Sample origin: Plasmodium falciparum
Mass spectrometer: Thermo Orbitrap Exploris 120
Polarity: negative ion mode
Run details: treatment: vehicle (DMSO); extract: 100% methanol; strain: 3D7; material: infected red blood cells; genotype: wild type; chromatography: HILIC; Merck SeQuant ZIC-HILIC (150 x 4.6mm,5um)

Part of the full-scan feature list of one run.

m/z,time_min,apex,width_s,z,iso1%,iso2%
93.020,0.15,6.0e4,5,-,-,-
203.869,0.16,6.1e4,11,-,-,-
194.868,0.18,1.3e5,20,-,-,-
212.835,0.19,6.8e4,49,-,-,-
106.944,0.35,3.7e5,4,-,-,-
132.868,0.35,1.1e5,7,-,-,-
134.865,0.35,7.4e4,6,-,-,-
129.960,0.35,7.1e4,7,-,-,-
91.030,0.47,3.2e5,9,-,-,-
93.009,0.47,6.3e4,5,-,-,-
106.944,0.51,8.0e4,7,-,-,-
132.868,0.67,6.5e4,7,-,-,-
114.936,0.74,2.7e5,12,-,-,-
93.020,0.77,7.2e4,45,-,-,-
116.929,1.05,4.9e5,72,-,-,-
94.981,1.11,3.8e5,34,-,-,-
93.020,1.14,6.9e4,12,-,-,-
112.986,1.16,3.7e5,9,-,-,-
93.020,1.22,8.1e4,33,-,-,-
112.986,1.28,3.7e5,16,-,-,-
165.041,1.34,2.1e5,46,-,-,-
112.986,1.55,3.5e5,21,-,-,-
103.999,1.58,6.0e4,77,-,-,-
276.932,1.86,6.6e4,47,-,-,-
112.986,1.90,3.4e5,11,-,-,-
198.954,2.04,9.9e4,65,-,-,-
194.906,2.10,7.4e4,61,-,-,-
83.058,2.23,3.9e5,3,-,-,-
663.426,2.23,1.7e5,5,1,43,-
771.565,2.23,1.5e5,5,-,-,-
677.443,2.24,1.5e5,6,1,51,-
732.521,2.24,7.7e4,9,-,-,-
691.458,2.24,6.6e4,15,-,-,-
367.224,2.26,1.0e5,35,-,-,-
845.428,2.26,1.0e5,7,-,-,-
971.710,2.26,6.5e4,10,-,-,-
85.725,2.27,5.2e5,5,-,-,-
873.460,2.27,1.6e5,11,-,-,-
389.270,2.27,1.1e5,21,-,-,-
238.128,2.27,9.7e4,27,-,-,-
325.166,2.27,6.2e4,7,-,-,-
847.444,2.29,2.2e5,10,1,55,-
279.180,2.29,1.9e5,22,-,-,-
917.642,2.29,1.9e5,10,1,60,-
400.253,2.29,1.6e5,27,-,-,-
817.504,2.29,1.2e5,5,-,-,-
328.155,2.29,8.5e4,18,-,-,-
772.569,2.29,6.6e4,11,-,-,-
309.170,2.29,6.6e4,13,-,-,-
791.488,2.30,3.4e5,9,1,41,-
85.501,2.30,3.3e5,10,-,-,-
783.521,2.30,1.8e5,10,-,-,-
747.462,2.30,1.1e5,10,-,-,-
88.503,2.30,1.1e5,11,-,-,-
82.611,2.30,1.0e5,10,-,-,-
279.191,2.30,7.7e4,6,-,-,-
88.168,2.30,7.0e4,7,-,-,-
307.166,2.30,6.7e4,18,-,-,-
86.061,2.32,4.8e5,11,-,-,-
489.278,2.32,4.3e5,13,1,33,-
85.837,2.32,2.7e5,10,-,-,-
757.504,2.32,2.7e5,10,-,-,-
88.392,2.32,2.6e5,10,-,-,-
82.946,2.32,2.1e5,11,-,-,-
563.505,2.32,1.7e5,8,-,-,-
85.613,2.32,1.6e5,9,-,-,-
781.504,2.32,1.5e5,11,-,-,-
493.336,2.32,1.3e5,10,-,-,-
332.174,2.32,1.2e5,10,-,-,-
871.444,2.32,1.1e5,7,-,-,-
86.172,2.32,9.7e4,13,-,-,-
85.277,2.32,9.5e4,9,-,-,-
295.182,2.32,9.5e4,13,-,-,-
644.472,2.32,9.4e4,9,-,-,-
610.488,2.32,8.7e4,14,-,-,-
76.970,2.32,8.7e4,37,-,-,-
399.188,2.32,7.6e4,14,-,-,-
92.950,2.32,6.7e4,5,-,-,-
230.155,2.32,6.3e4,5,-,-,-
291.195,2.32,5.8e4,12,-,-,-
85.725,2.33,5.8e5,4,-,-,-
860.538,2.33,5.6e5,14,-,-,-
82.834,2.33,5.3e5,11,-,-,-
819.519,2.33,3.6e5,12,1,49,-
83.281,2.33,1.3e5,11,-,-,-
88.616,2.33,1.2e5,8,-,-,-
741.472,2.33,1.0e5,10,-,-,-
620.472,2.33,1.0e5,7,-,-,-
818.507,2.33,8.8e4,6,-,-,-
185.106,2.33,8.5e4,16,-,-,-
151.040,2.33,6.5e4,8,-,-,-
342.135,2.33,6.2e4,12,-,-,-
596.472,2.35,3.7e5,13,1,46,-
909.551,2.35,3.1e5,12,1,58,-
455.280,2.35,2.1e5,12,-,-,-
731.487,2.35,2.0e5,7,1,35,-
855.503,2.35,2.0e5,15,1,59,-
622.488,2.35,2.0e5,12,-,-,-
460.297,2.35,1.5e5,11,2,69,-
87.617,2.35,1.2e5,7,-,-,-
459.289,2.35,1.2e5,5,2,50,-
562.492,2.35,9.7e4,7,-,-,-
495.323,2.35,9.7e4,14,-,-,-
125.900,2.35,9.5e4,36,-,-,-
755.488,2.35,8.4e4,8,-,-,-
451.309,2.35,8.1e4,15,-,-,-
555.442,2.35,7.8e4,9,-,-,-
285.134,2.35,7.7e4,14,-,-,-
227.165,2.35,6.3e4,15,-,-,-
88.727,2.35,5.9e4,9,-,-,-
86.173,2.36,3.2e5,16,-,-,-
421.227,2.36,1.6e5,15,-,-,-
403.753,2.36,1.6e5,14,-,-,-
561.489,2.36,1.6e5,14,-,-,-
881.519,2.36,1.3e5,16,1,83,-
847.535,2.36,1.1e5,11,1,76,-
383.353,2.36,1.1e5,30,-,-,-
427.286,2.36,1.1e5,13,-,-,-
92.950,2.36,9.9e4,8,-,-,-
854.498,2.36,9.9e4,5,-,-,-
307.212,2.36,9.0e4,20,-,-,-
90.060,2.38,5.6e5,9,-,-,-
832.514,2.38,4.4e5,11,-,-,-
392.761,2.38,4.2e5,15,2,55,-
395.244,2.38,2.9e5,9,-,-,-
780.483,2.38,2.6e5,14,1,49,-
831.503,2.38,2.5e5,11,-,-,-
90.171,2.38,2.5e5,14,-,-,-
92.726,2.38,2.4e5,13,-,-,-
849.551,2.38,2.1e5,30,-,-,-
92.838,2.38,2.1e5,14,-,-,-
367.358,2.38,1.8e5,22,-,-,-
293.196,2.38,1.7e5,17,-,-,-
86.285,2.38,1.5e5,23,-,-,-
391.753,2.38,1.4e5,10,2,62,-
89.836,2.38,1.0e5,11,-,-,-
481.332,2.38,1.0e5,11,-,-,-
479.320,2.38,9.6e4,11,-,-,-
87.169,2.38,8.3e4,10,-,-,-
681.526,2.38,7.4e4,8,-,-,-
871.534,2.38,7.0e4,8,-,-,-
404.761,2.39,6.5e5,15,2,55,-
806.498,2.39,6.1e5,13,1,69,-
340.203,2.39,5.8e5,23,-,-,-
723.497,2.39,3.8e5,13,-,-,-
416.761,2.39,3.3e5,14,2,70,-
655.422,2.39,3.1e5,11,1,61,-
87.393,2.39,2.7e5,15,-,-,-
756.482,2.39,1.7e5,12,1,43,-
698.485,2.39,1.4e5,18,-,-,-
698.295,2.39,1.1e5,10,-,-,-
87.505,2.39,1.1e5,14,-,-,-
95.729,2.39,1.0e5,21,-,-,-
641.573,2.39,9.5e4,15,-,-,-
719.467,2.39,9.3e4,17,-,-,-
830.498,2.39,8.1e4,10,-,-,-
654.304,2.39,7.2e4,5,-,-,-
418.271,2.41,1.3e5,14,-,-,-
95.953,2.41,1.2e5,34,-,-,-
84.502,2.41,1.1e5,15,-,-,-
395.389,2.41,9.7e4,24,-,-,-
321.210,2.41,7.9e4,13,-,-,-
445.296,2.41,7.6e4,7,-,-,-
865.573,2.42,4.4e5,33,1,21,-
393.769,2.42,3.7e5,15,-,-,-
695.466,2.42,2.6e5,18,-,-,-
87.617,2.42,2.0e5,31,-,-,-
313.078,2.42,1.6e5,45,-,-,-
341.196,2.42,1.4e5,11,-,-,-
1017.705,2.42,1.2e5,15,1,69,-
675.488,2.42,1.0e5,13,-,-,-
889.573,2.42,9.8e4,15,-,-,-
93.020,2.42,9.7e4,26,-,-,-
722.485,2.42,8.9e4,11,-,-,-
397.227,2.42,8.6e4,17,-,-,-
381.231,2.42,7.5e4,15,-,-,-
250.145,2.44,2.9e5,39,-,-,-
697.482,2.44,2.5e5,20,-,-,-
697.292,2.44,2.5e5,13,-,-,-
379.753,2.44,1.9e5,11,-,-,-
353.200,2.44,1.6e5,28,-,-,-
404.255,2.44,1.2e5,9,-,-,-
645.450,2.44,9.5e4,24,-,-,-
471.276,2.44,8.0e4,13,-,-,-
153.992,2.44,7.2e4,12,-,-,-
813.549,2.45,4.7e5,25,-,-,-
508.474,2.45,1.6e5,44,-,-,-
337.205,2.45,1.3e5,7,-,-,-
457.296,2.45,1.2e5,26,-,-,-
87.728,2.45,7.9e4,18,-,-,-
128.035,2.45,6.4e4,5,-,-,-
989.673,2.47,2.9e5,15,-,-,-
1003.689,2.47,2.5e5,14,1,46,-
339.327,2.47,1.3e5,42,-,-,-
984.736,2.47,1.2e5,17,-,-,-
283.274,2.47,9.7e4,7,-,-,-
749.492,2.48,5.4e5,16,1,42,-
671.466,2.48,4.2e5,23,1,50,-
317.139,2.48,3.1e5,25,-,-,-
721.481,2.48,1.9e5,22,-,-,-
534.489,2.48,1.6e5,32,-,-,-
975.658,2.48,1.2e5,10,-,-,-
765.510,2.48,1.1e5,9,-,-,-
1035.763,2.48,9.2e4,7,-,-,-
674.485,2.50,4.9e5,25,-,-,-
699.498,2.50,4.7e5,54,1,43,-
724.501,2.50,1.6e5,16,-,-,-
403.249,2.50,1.2e5,16,-,-,-
696.470,2.50,1.1e5,14,-,-,-
1033.748,2.50,6.4e4,8,-,-,-
717.485,2.51,5.4e5,14,1,35,-
840.540,2.51,4.8e5,38,-,-,-
990.677,2.51,1.8e5,14,-,-,-
779.527,2.51,1.6e5,24,-,-,-
394.270,2.51,1.5e5,16,-,-,-
283.273,2.51,1.4e5,34,-,-,-
1007.732,2.51,1.0e5,22,1,87,-
327.290,2.51,7.5e4,10,-,-,-
943.654,2.51,7.2e4,8,-,-,-
817.544,2.54,3.2e5,42,-,-,-
867.559,2.54,2.0e5,34,-,-,-
318.143,2.54,8.4e4,15,-,-,-
509.289,2.56,4.3e5,28,-,-,-
512.308,2.56,3.0e5,27,1,29,-
841.544,2.56,2.7e5,27,-,-,-
86.173,2.56,2.1e5,20,-,-,-
266.151,2.56,1.5e5,23,-,-,-
1013.776,2.56,1.2e5,17,-,-,-
789.526,2.57,6.7e4,7,-,-,-
507.273,2.57,6.6e4,5,-,-,-
249.150,2.59,6.8e5,28,-,-,-
850.555,2.59,1.4e5,15,-,-,-
255.224,2.60,1.9e5,8,-,-,-
660.493,2.60,1.7e5,38,-,-,-
510.292,2.60,1.3e5,28,-,-,-
814.554,2.62,1.4e5,20,-,-,-
710.477,2.62,8.6e4,26,-,-,-
157.051,2.62,8.4e4,12,-,-,-
737.496,2.64,5.8e5,52,-,-,-
283.207,2.64,5.1e5,34,1,32,-
283.256,2.64,3.2e5,15,-,-,-
277.145,2.64,2.6e5,25,-,-,-
295.264,2.64,1.6e5,33,-,-,-
562.521,2.64,1.1e5,40,-,-,-
311.238,2.64,9.0e4,24,-,-,-
809.575,2.64,7.9e4,9,-,-,-
816.540,2.65,6.2e5,46,-,-,-
248.080,2.65,5.4e5,18,-,-,-
866.555,2.65,3.3e5,32,-,-,-
538.522,2.65,3.2e5,54,-,-,-
659.526,2.65,1.1e5,15,-,-,-
82.057,2.65,1.0e5,52,-,-,-
71.014,2.65,9.9e4,6,-,-,-
285.222,2.67,6.8e5,40,1,22,-
659.490,2.67,3.8e5,25,-,-,-
894.587,2.67,2.1e5,31,-,-,-
635.526,2.67,2.0e5,18,-,-,-
312.299,2.67,1.9e5,25,-,-,-
309.222,2.67,1.1e5,39,-,-,-
633.474,2.67,1.0e5,30,-,-,-
516.331,2.67,9.7e4,20,-,-,-
277.217,2.68,6.5e5,35,1,23,-
685.505,2.68,3.3e5,31,-,-,-
283.275,2.68,2.1e5,25,-,-,-
683.490,2.68,1.8e5,14,-,-,-
711.521,2.68,1.7e5,16,-,-,-
270.252,2.68,1.6e5,36,-,-,-
299.259,2.68,1.5e5,35,-,-,-
657.474,2.68,1.4e5,25,-,-,-
250.153,2.68,1.2e5,28,-,-,-
479.374,2.68,1.0e5,41,-,-,-
681.529,2.68,8.5e4,15,-,-,-
649.506,2.68,7.9e4,11,-,-,-
128.035,2.68,6.5e4,8,-,-,-
305.249,2.70,6.2e5,45,-,-,-
304.236,2.70,3.5e5,32,-,-,-
255.240,2.70,2.5e5,25,-,-,-
327.233,2.70,1.9e5,29,-,-,-
897.606,2.70,1.7e5,39,-,-,-
248.582,2.70,1.6e5,18,-,-,-
655.495,2.70,1.4e5,23,-,-,-
675.488,2.70,1.2e5,9,-,-,-
307.264,2.70,1.2e5,42,-,-,-
242.221,2.70,1.1e5,22,-,-,-
633.510,2.70,1.1e5,29,-,-,-
641.515,2.70,9.2e4,9,-,-,-
285.271,2.71,4.1e5,31,-,-,-
195.139,2.71,3.0e5,22,-,-,-
255.224,2.71,2.8e5,15,-,-,-
129.092,2.71,6.6e4,7,-,-,-
237.109,2.73,2.2e5,20,-,-,-
309.280,2.73,1.5e5,29,-,-,-
299.149,2.73,6.5e4,7,-,-,-
612.529,2.74,2.0e5,44,-,-,-
802.560,2.74,1.7e5,45,-,-,-
306.252,2.74,1.7e5,40,-,-,-
688.524,2.74,1.1e5,17,-,-,-
329.249,2.76,5.6e5,35,1,28,-
213.186,2.76,2.0e5,28,-,-,-
196.984,2.76,1.7e5,56,-,-,-
209.155,2.76,1.3e5,28,-,-,-
623.490,2.76,9.9e4,41,-,-,-
698.485,2.76,6.3e4,15,-,-,-
241.217,2.77,6.3e5,32,-,-,-
870.587,2.77,6.3e5,48,1,50,-
637.541,2.77,3.2e5,46,-,-,-
267.233,2.77,3.1e5,31,-,-,-
220.147,2.77,2.9e5,15,-,-,-
686.509,2.77,2.3e5,18,-,-,-
723.517,2.77,2.0e5,51,-,-,-
297.280,2.77,1.7e5,27,-,-,-
752.553,2.77,1.5e5,31,-,-,-
90.952,2.77,1.4e5,45,-,-,-
522.489,2.77,1.1e5,31,-,-,-
225.186,2.77,9.7e4,23,-,-,-
312.291,2.79,1.8e5,25,-,-,-
293.187,2.79,1.6e5,14,-,-,-
550.521,2.79,8.2e4,12,-,-,-
713.496,2.80,6.1e5,48,-,-,-
793.541,2.80,4.4e5,45,-,-,-
790.538,2.80,3.6e5,51,-,-,-
396.218,2.80,2.3e5,33,-,-,-
255.245,2.80,1.4e5,25,-,-,-
726.509,2.80,1.4e5,51,-,-,-
389.159,2.80,1.3e5,35,-,-,-
713.537,2.80,1.1e5,49,-,-,-
153.992,2.80,1.0e5,18,-,-,-
125.900,2.80,9.6e4,6,-,-,-
223.170,2.80,9.5e4,8,-,-,-
255.124,2.80,9.3e4,4,-,-,-
283.277,2.80,8.4e4,5,-,-,-
826.560,2.80,8.2e4,5,-,-,-
157.087,2.80,8.0e4,7,-,-,-
712.524,2.80,7.8e4,8,-,-,-
869.575,2.82,5.3e5,42,-,-,-
635.490,2.82,4.7e5,42,1,45,-
780.540,2.82,2.3e5,47,-,-,-
687.521,2.82,2.2e5,39,-,-,-
271.228,2.82,1.7e5,38,-,-,-
805.580,2.82,1.5e5,59,-,-,-
804.540,2.82,1.3e5,53,-,-,-
579.511,2.82,9.7e4,7,-,-,-
759.500,2.82,7.5e4,5,-,-,-
609.474,2.83,1.6e5,33,-,-,-
394.270,2.83,9.4e4,23,-,-,-
806.556,2.85,6.8e5,52,-,-,-
702.508,2.85,3.0e5,48,-,-,-
255.242,2.85,2.6e5,30,-,-,-
609.510,2.85,1.1e5,39,-,-,-
913.575,2.85,7.3e4,5,-,-,-
845.575,2.86,6.9e5,54,-,-,-
257.240,2.86,4.0e5,33,-,-,-
896.603,2.86,2.3e5,48,-,-,-
600.324,2.86,1.8e5,24,-,-,-
648.620,2.86,1.5e5,30,-,-,-
895.590,2.86,1.2e5,34,-,-,-
753.528,2.86,8.7e4,28,-,-,-
298.247,2.86,8.5e4,30,-,-,-
640.561,2.86,8.3e4,7,-,-,-
283.256,2.88,3.4e5,9,-,-,-
91.287,2.88,3.2e5,48,-,-,-
801.577,2.88,3.2e5,47,-,-,-
255.225,2.88,2.2e5,23,-,-,-
728.524,2.88,2.0e5,81,-,-,-
522.284,2.88,2.0e5,27,1,36,-
315.197,2.88,1.8e5,23,-,-,-
267.160,2.88,1.6e5,20,-,-,-
662.537,2.88,9.5e4,9,-,-,-
688.524,2.88,8.8e4,25,-,-,-
664.524,2.89,6.2e5,47,-,-,-
688.493,2.89,4.8e5,51,-,-,-
388.155,2.89,3.3e5,45,-,-,-
255.226,2.89,1.3e5,18,-,-,-
93.021,2.89,8.5e4,20,-,-,-
94.066,2.89,8.4e4,45,-,-,-
82.281,2.89,7.0e4,32,-,-,-
299.202,2.91,3.8e5,25,-,-,-
807.559,2.91,3.3e5,48,-,-,-
233.155,2.91,1.0e5,38,-,-,-
84.948,2.91,9.7e4,50,-,-,-
91.398,2.91,7.6e4,30,-,-,-
642.584,2.91,6.9e4,10,-,-,-
336.327,2.92,2.9e5,47,1,29,-
295.183,2.92,2.3e5,14,-,-,-
317.212,2.92,1.2e5,25,-,-,-
836.593,2.92,1.1e5,26,-,-,-
616.471,2.92,1.1e5,44,-,-,-
281.259,2.92,1.1e5,19,-,-,-
597.387,2.92,6.5e4,11,-,-,-
395.244,2.92,6.2e4,18,-,-,-
201.150,2.94,2.1e5,18,-,-,-
207.103,2.94,1.4e5,26,-,-,-
253.145,2.94,1.4e5,21,-,-,-
187.098,2.94,7.4e4,15,-,-,-
722.514,2.95,4.5e5,50,-,-,-
793.561,2.95,2.9e5,145,-,-,-
651.521,2.95,1.5e5,48,-,-,-
524.300,2.95,1.5e5,29,-,-,-
592.568,2.95,1.3e5,130,-,-,-
241.145,2.95,1.0e5,27,-,-,-
